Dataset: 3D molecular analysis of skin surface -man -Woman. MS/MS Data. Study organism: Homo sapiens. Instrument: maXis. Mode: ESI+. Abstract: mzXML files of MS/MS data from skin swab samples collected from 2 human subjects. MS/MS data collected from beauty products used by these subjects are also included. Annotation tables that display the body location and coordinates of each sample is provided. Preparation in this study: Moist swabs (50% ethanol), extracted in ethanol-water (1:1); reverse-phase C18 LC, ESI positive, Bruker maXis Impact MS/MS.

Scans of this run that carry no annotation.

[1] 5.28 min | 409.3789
123.1159 68
142.0224 18
243.1549 78
267.2353 17
277.1089 43
307.1798 57
314.0106 57
333.2553 52
370.2082 62
373.1965 51
387.1704 12
388.2752 100
391.6701 22

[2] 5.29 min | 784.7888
133.0858 32
267.1117 27
268.2589 100
268.3130 56
331.9961 36
350.2218 36
359.0421 42
371.3307 61
372.3398 29
385.2505 24
391.1780 40
393.3044 85
394.3247 27
406.0026 38
428.1797 25
437.1986 34
438.1948 48
501.1670 23
509.9445 27
522.3484 38
525.7874 24
553.8837 23
559.7244 24
599.3365 20
610.9416 27
613.2898 25
683.0964 27
691.4528 25
694.6008 35
697.9558 28
726.3997 35
743.2385 33
776.9014 22
781.3965 24
782.3015 25
782.3765 22

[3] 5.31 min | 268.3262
93.9179 59
111.0797 49
114.0520 46
132.9573 51
151.0463 71
159.1134 55
162.0482 58
178.0608 75
193.1345 100
201.0759 62
203.1097 77
204.0607 28
209.0507 54
215.0891 65
224.8982 51
227.0038 32
227.0775 93
227.0998 64
244.8146 64
245.0979 59
247.0550 39
249.1140 54
266.2506 22

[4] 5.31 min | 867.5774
177.0533 7
212.1258 9
233.1150 7
261.1971 8
317.1706 9
324.3762 8
333.8767 7
345.0281 10
348.9904 10
366.8202 11
369.0338 10
371.3193 6
382.9925 7
386.3213 8
391.2449 8
393.3021 9
404.8327 8
419.2511 7
437.1889 7
438.1930 7
453.1655 100
453.2295 8
454.1684 35
455.1670 21
457.2684 8
462.2515 8
519.9138 8
523.3493 10
544.3256 7
548.3159 8
585.1249 7
645.4183 9
683.8194 7
702.8688 9
733.4041 9
745.3555 7

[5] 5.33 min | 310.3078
123.1313 100
126.0875 31
171.1021 52
177.8988 51
201.0504 52
203.8588 28
227.1745 51
240.2377 45
244.1050 89
245.9801 62
249.1514 72
263.0879 62
268.2739 66
270.8806 78
279.8213 31
281.9856 20
289.1710 78
291.1945 60
294.2823 54
295.2353 60

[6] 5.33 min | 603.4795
80.9928 16
125.0952 15
135.0023 16
139.0995 18
153.0925 17
167.0685 15
172.1003 16
214.1153 13
227.1294 40
228.1317 13
281.8754 15
310.2455 13
319.2183 14
328.1532 15
333.1606 17
390.1827 14
396.9047 14
397.2187 59
398.2292 14
399.2310 13
415.2337 100
415.2919 13
416.2382 24
417.2487 14
435.0620 13
437.1936 27
445.2180 15
489.2383 13
501.2734 14
557.2036 16
567.3179 26
568.3202 19
585.3297 21
586.3425 14
594.5524 22
601.3153 13

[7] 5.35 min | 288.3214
75.9038 38
105.9705 12
106.0877 100
120.0443 27
146.1179 29
172.0950 31
198.0960 38
204.9624 32
227.1973 33
228.2102 15
237.2308 36
243.0087 24
253.1875 21
258.8608 30
263.0134 28
268.2571 20
270.2744 27
271.2047 24
274.3068 9
285.0912 23

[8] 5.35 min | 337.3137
135.0045 44
147.8620 68
171.9566 74
179.1375 65
181.0788 54
217.0820 7
225.1426 51
263.0134 69
270.9721 37
277.1662 57
277.2045 42
278.1428 31
294.6815 63
310.2242 79
320.1038 47
330.3517 37
331.9194 17
334.0507 22
335.0952 44
335.2116 100
335.7548 43
335.7803 25

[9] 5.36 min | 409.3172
123.1179 42
147.1153 45
163.0703 30
183.0251 35
221.1124 35
231.0323 39
233.7774 27
240.9041 33
256.1692 44
267.1828 32
270.0394 36
273.0954 33
289.1234 34
301.0653 29
312.0914 24
317.1949 34
324.0675 31
333.0478 19
339.2090 8
344.9462 42
345.1680 22
348.8745 25
353.1877 30
390.8233 19
393.1199 39
393.2515 46
405.0682 13
407.2092 58
407.2407 100

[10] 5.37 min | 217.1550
116.1137 62
133.9294 40
145.0783 78
145.1215 66
162.0151 65
166.9913 69
175.9930 66
176.9048 57
177.0186 43
178.9591 72
184.0927 100
190.0661 81
215.0864 76
215.2522 78

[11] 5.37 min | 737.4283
171.0785 35
172.1498 51
193.1149 35
222.1285 36
257.1510 56
273.1513 37
293.0648 34
299.9203 37
349.0865 41
355.0150 50
381.1951 38
395.2928 38
434.0289 41
486.2235 41
496.9479 38
507.2379 39
531.1337 43
532.3679 35
534.0771 38
537.3653 42
564.3511 42
567.2855 40
591.3155 33
609.1763 36
622.8457 35
624.0132 34
633.9536 40
677.4594 34
691.3785 46
694.4058 55
704.8738 34
722.3661 34
734.4756 39
735.3657 49
735.4481 100
737.4178 69

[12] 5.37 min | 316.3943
122.0143 7
132.0067 44
134.9838 69
171.1748 49
228.0479 20
248.9629 50
251.2348 34
251.9922 51
261.1548 53
270.2586 15
279.2423 60
282.2729 45
298.3064 52
300.2906 100
301.2173 49
301.2415 16
302.7491 70
308.2404 31
313.1715 31
313.3229 48
314.3180 98
314.3804 30

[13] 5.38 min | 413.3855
120.0835 27
164.9407 18
200.9092 68
207.9529 75
246.1172 80
249.0068 88
259.1523 70
269.1378 100
312.9532 93
330.9306 61
341.1284 95
343.0531 64
345.2346 73
349.0121 89
362.6814 84
370.0737 70
371.2267 98
372.2510 41
390.8745 71
397.2693 52
411.2043 73
411.2669 27
411.3597 70
411.4001 91

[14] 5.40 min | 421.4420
79.8988 35
124.0803 39
126.0964 36
135.0856 25
140.9124 27
205.8209 38
271.7590 26
279.9312 20
301.1485 27
303.1337 36
318.2756 100
319.2894 39
319.8514 10
320.2822 27
333.9165 32
335.9375 30
337.2041 24
363.1584 27
371.0085 7
379.2128 24
381.0050 25
382.1750 27
382.2093 35
385.7229 25
386.7396 27
387.2445 30
400.2734 16
403.8442 23
412.0101 27
414.2587 23
419.2182 15
419.2764 42

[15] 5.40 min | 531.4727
146.0988 94
207.1017 94
223.1053 63
250.1858 70
256.9630 100
275.1216 44
323.1765 59
332.9900 78
359.1134 72
370.0739 81
370.8322 35
373.2693 44
377.1891 50
380.9507 35
431.4381 74
438.9553 46
441.8531 69
446.0791 67
448.1786 39
451.1997 80
457.2893 63
474.3026 61
479.3034 52
483.3019 78
485.1452 67
497.2367 93
511.0501 35
511.3033 74
514.2803 41
527.9702 56
529.2787 80
529.3671 85

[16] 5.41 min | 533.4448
103.0861 42
125.0930 32
151.0731 40
166.0953 43
173.0884 41
184.0658 40
204.1516 28
205.1250 39
207.0903 40
221.0771 37
233.1149 41
269.1413 54
289.1372 38
291.1403 30
293.1706 40
297.1942 26
307.1482 34
311.9722 46
321.1980 30
341.8604 35
353.2778 36
402.2982 37
432.2155 54
433.8717 45
438.1969 35
443.0501 55
445.9110 36
463.9039 31
470.0741 36
475.3128 34
489.3396 34
492.1650 36
517.3160 40
531.2660 30
531.3345 77
531.3708 100

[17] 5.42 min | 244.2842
93.8619 24
99.0793 33
123.1246 39
152.9891 28
154.9667 30
160.9633 17
166.9502 28
168.0963 31
170.2053 25
179.9801 28
183.1723 73
184.1802 35
185.0741 31
185.1147 21
204.1089 21
212.1227 20
215.8015 33
217.1540 20
220.1668 34
226.2150 81
227.0606 28
227.1625 35
227.2017 100
228.1999 50
236.9798 21

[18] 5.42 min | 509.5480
137.1073 8
145.0559 8
189.1265 6
230.7754 8
233.0692 6
240.1082 4
245.0946 7
257.1224 8
265.2092 8
266.2081 100
267.2097 24
269.2294 6
276.1886 5
312.2463 5
317.0605 3
321.1836 5
347.1895 6
360.8008 5
364.3849 4
413.9515 7
427.9940 6
439.9061 5
454.3326 7
455.2406 5
459.0695 6
467.7903 5
485.8334 5
489.3439 3
506.3424 6
507.2382 5

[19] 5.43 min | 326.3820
109.1088 31
112.9940 23
127.1420 16
153.1663 27
178.9832 26
192.0106 24
208.9901 27
237.2218 19
249.2614 6
250.2708 31
264.9662 22
266.1790 26
266.2055 100
266.2634 9
267.2188 21
267.7036 11
268.2622 23
278.8469 35
281.0970 18
284.0006 27
285.2675 26
285.3132 23
289.1812 20
303.2757 18
306.7332 22
308.2929 11
310.2419 26
324.2433 23

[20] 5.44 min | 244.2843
90.0328 36
99.0238 41
107.0856 47
133.1017 63
134.1297 64
144.0138 57
144.9920 43
154.0760 64
154.9666 30
157.9882 43
159.0679 49
159.9726 53
167.1018 54
170.0883 13
171.0290 51
174.9781 48
176.1038 29
183.1705 40
189.1318 65
196.8070 48
198.1968 53
207.1702 54
226.2075 46
227.2026 100
227.8946 36
228.2085 54
242.2855 98

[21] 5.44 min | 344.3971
93.0578 22
97.0635 54
107.0382 49
135.0068 38
171.1383 39
217.0131 28
225.2192 43
226.2246 46
227.0603 41
229.1097 38
276.2644 42
278.2784 38
280.2972 27
296.2890 45
297.0978 36
298.1310 39
308.1704 38
308.2934 100
309.3052 48
310.1085 33
311.2272 34
321.0371 30
325.2362 49
325.2649 26
342.2280 45
342.3090 11

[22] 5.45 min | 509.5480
97.0655 61
146.8186 5
153.0529 22
163.1084 31
189.8796 37
215.0274 48
255.0684 48
259.0465 39
259.1586 42
265.1474 48
266.2119 100
267.2185 54
268.2147 44
277.2077 37
297.8219 15
299.9684 58
319.2073 30
324.1821 44
327.1876 32
333.1675 48
341.1650 33
345.1938 34
345.2456 8
370.7130 47
376.9684 42
379.2434 26
384.8398 17
394.1897 44
449.7785 55
452.9633 42
455.2572 57
480.7807 58
493.3526 37
494.3121 37
500.2533 45
507.2646 33

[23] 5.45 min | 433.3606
97.0518 11
111.0082 28
135.0831 38
135.1525 8
141.0162 31
143.9016 48
144.0663 27
155.1029 33
184.9034 32
193.0485 27
207.8926 22
226.9704 16
237.1474 100
238.1535 23
255.2305 23
267.1209 26
276.3140 5
281.1039 14
310.9149 21
315.1888 17
325.0424 21
361.1104 33
375.1896 30
376.1228 28
376.9105 25
388.0432 26
394.9643 20
396.2664 29
413.9147 22
425.7285 32
431.2313 26

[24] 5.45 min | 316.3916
106.0839 72
149.0596 70
151.0264 70
152.0846 37
209.1481 65
220.0220 54
232.8868 80
258.2497 57
263.2393 65
268.1430 57
269.2585 61
276.1222 80
280.1240 100
281.2441 68
286.1033 83
291.1128 91
293.8998 33
295.1154 87
297.2041 76
298.2685 50
314.3062 87

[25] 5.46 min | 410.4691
107.9687 65
125.0952 60
155.1029 76
192.9159 100
196.1239 84
224.7697 72
266.2081 78
273.1974 91
275.1248 74
278.1495 91
278.2424 65
293.1704 65
303.2340 86
319.0120 95
322.9761 78
326.9179 81
332.2894 71
333.9345 55
335.1937 53
335.9920 78
339.3411 60
340.8382 93
345.9078 60
348.1800 84
351.1790 86
355.8177 65
356.2232 55
364.0279 78
367.0980 55
367.1742 76
368.8652 55
370.8895 59
387.2325 69
391.2798 88
396.3340 55
408.2342 60

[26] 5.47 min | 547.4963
94.0740 57
135.0046 55
137.1819 52
224.0126 60
234.1153 40
255.8127 67
259.0754 54
267.0236 82
359.0265 63
363.2384 100
372.8732 40
378.9143 67
407.2418 64
421.9519 58
441.2968 54
451.7744 30
453.9890 43
457.7104 42
459.1588 73
465.5593 46
481.3177 49
485.9034 48
489.1633 37
490.9825 51
508.9828 57
509.1893 55
511.2387 34
518.9880 87
521.2841 49
524.7607 54
528.0018 40
533.2912 57
544.3454 79
544.3853 75
544.8961 40
545.3426 63

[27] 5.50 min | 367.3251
130.9983 7
135.0070 29
142.9462 28
178.9806 24
187.0364 10
277.0723 29
291.2082 31
295.1192 25
316.9897 32
321.1623 14
327.0944 35
329.1958 38
332.1482 27
341.2316 30
342.2431 34
343.2967 28
347.2639 26
349.2244 25
351.2371 32
358.2129 35
365.1180 26
365.1414 30
365.1924 100
365.2239 40
365.2875 25
365.3163 6

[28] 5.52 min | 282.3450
81.0322 89
165.1223 71
169.1583 73
208.0076 89
213.0918 78
247.1424 80
247.2456 67
252.2705 100
263.1589 78
280.2709 75

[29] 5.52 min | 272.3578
131.0029 78
240.8087 20
255.2309 100
257.2438 71
270.2196 65
270.3047 38

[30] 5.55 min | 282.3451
153.1196 93
155.9740 64
157.0743 26
179.1403 57
183.2084 86
185.0822 88
188.9624 72
219.1024 79
238.2558 79
238.9996 62
252.0809 100
263.1621 48
264.2543 45
265.0182 78
265.0797 22

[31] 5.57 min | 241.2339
117.0634 63
119.0241 59
123.0937 46
123.1114 15
152.8710 58
158.0858 78
169.0832 100
172.0899 86
176.9579 75
181.1914 59
183.1033 88
191.1297 47
204.1799 71
209.1023 19
209.1601 93
227.1745 92
239.1195 68
239.1472 68

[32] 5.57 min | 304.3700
136.1097 42
162.9028 65
178.9725 100
195.0721 79
197.0809 95
205.2162 26
212.2328 72
216.0003 51
227.9790 91
232.2195 54
276.0663 88
285.2225 54
285.2695 54
286.0161 77

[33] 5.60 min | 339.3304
121.0931 45
127.9375 69
165.0507 50
187.9791 20
192.8746 64
213.1353 19
283.0258 37
305.1116 37
317.1740 40
319.2646 47
328.7158 28
335.3215 24
337.0759 38
337.1081 100

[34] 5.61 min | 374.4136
104.0093 18
113.9648 34
215.1997 4
227.1355 31
255.2294 100
255.2625 9
256.2350 56
259.0338 4
261.0103 30
271.9492 26
273.2402 35
309.1424 23
331.9232 26
332.1117 29
357.0593 29
368.1700 26
368.9951 17
372.2012 28
372.3123 45
372.6965 30

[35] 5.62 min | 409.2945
142.1171 66
174.9809 61
240.9320 100
242.9530 66
265.1152 61
271.1426 54
272.9837 75
277.0357 34
307.0922 61
321.0766 45
331.1986 23
335.2520 39
349.1907 66
353.2851 54
364.1494 43
366.1912 66
369.0754 73
371.3725 23
377.2353 59
379.3328 41
379.9957 64
380.2246 86
389.4087 48
399.6922 59
402.1424 21
407.1575 23
407.2419 66

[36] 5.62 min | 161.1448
112.9707 50
139.0103 57
141.9571 47
145.0764 56
146.0852 100
146.1059 32
147.0888 83
150.0330 12

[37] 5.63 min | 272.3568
117.9973 50
160.0532 100
217.1890 57
229.0225 72
235.2125 93
253.1970 74
257.2435 94
265.2058 33
270.3129 78

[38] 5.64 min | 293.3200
98.9862 43
102.0965 51
118.0816 30
140.1097 19
142.1170 46
153.8170 45
160.1311 100
273.2214 38
273.3256 17
274.2277 34
277.2177 42
291.1128 45
291.1366 36
291.1841 38
291.2147 42

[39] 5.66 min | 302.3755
88.0783 22
115.0422 28
162.0786 18
172.9498 21
180.1484 21
213.2167 19
229.0348 15
240.2686 11
249.2521 24
260.1850 22
266.2797 17
267.2709 16
273.0464 25
282.1094 15
283.1698 28
283.2602 13
284.2917 100
285.3048 16
285.9556 4
287.1210 13
288.2414 13
299.3179 7
300.2308 16

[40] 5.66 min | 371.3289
97.1029 63
143.1080 100
146.9418 85
189.1047 57
225.1399 83
228.0542 85
231.0870 75
232.9327 65
307.1517 32
308.0416 87
310.1089 17
311.1222 63
311.9442 48
315.1750 33
316.2003 70
327.2097 50
331.0938 65
341.2023 87
351.1867 98
369.2630 48
369.3013 95
